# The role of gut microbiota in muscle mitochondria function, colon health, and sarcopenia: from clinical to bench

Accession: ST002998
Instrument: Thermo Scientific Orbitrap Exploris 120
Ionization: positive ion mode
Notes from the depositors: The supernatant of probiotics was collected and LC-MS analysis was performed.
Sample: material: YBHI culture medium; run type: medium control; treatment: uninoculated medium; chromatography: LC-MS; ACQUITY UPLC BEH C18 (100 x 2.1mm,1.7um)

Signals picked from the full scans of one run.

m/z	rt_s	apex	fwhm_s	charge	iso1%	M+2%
419.2	168	1.9e6	3	1	20	-
615.3	168	1.7e6	3	-	-	-
333.2	168	1.3e6	3	-	-	-
394.2	168	1.0e6	3	-	-	-
499.3	168	1.0e6	4	-	-	-
669.4	168	7.8e5	3	-	-	-
148.1	168	7.3e5	4	-	-	-
180.1	168	6.4e5	3	-	-	-
625.4	168	6.3e5	3	-	-	-
494.3	168	4.6e5	8	-	-	-
294.1	168	4.2e5	3	-	-	-
303.1	168	3.6e6	5	-	-	-
926.5	168	1.8e6	3	1	66	-
751.5	168	1.5e6	7	1	57	-
176.1	168	1.5e6	5	-	-	-
164.1	168	1.3e6	3	-	-	-
633.4	168	1.3e6	3	-	-	-
273.1	168	1.2e6	9	-	-	-
758.4	168	5.9e5	3	-	-	-
292.2	168	5.2e5	4	-	-	-
510.3	168	5.2e5	3	-	-	-
589.3	169	3.8e6	3	-	-	-
1059.6	169	2.9e6	3	1	71	-
568.3	169	2.9e6	3	1	27	-
283.1	169	2.1e6	3	-	-	-
326.2	169	2.0e6	4	-	-	-
746.5	169	2.0e6	3	1	42	-
489.3	169	1.8e6	8	-	-	-
461.3	169	1.7e6	4	-	-	-
177.1	169	1.3e6	3	-	-	-
808.4	169	1.2e6	6	1	32	-
319.1	169	7.8e5	3	-	-	-
790.5	169	6.9e5	3	-	-	-
575.3	169	6.3e5	8	-	-	-
407.2	169	4.1e5	3	-	-	-
914.5	169	3.5e5	3	-	-	-
363.2	169	2.7e5	8	-	-	-
547.3	170	2.7e6	6	-	-	-
194.2	170	2.6e6	5	-	-	-
588.4	170	2.2e6	5	-	-	-
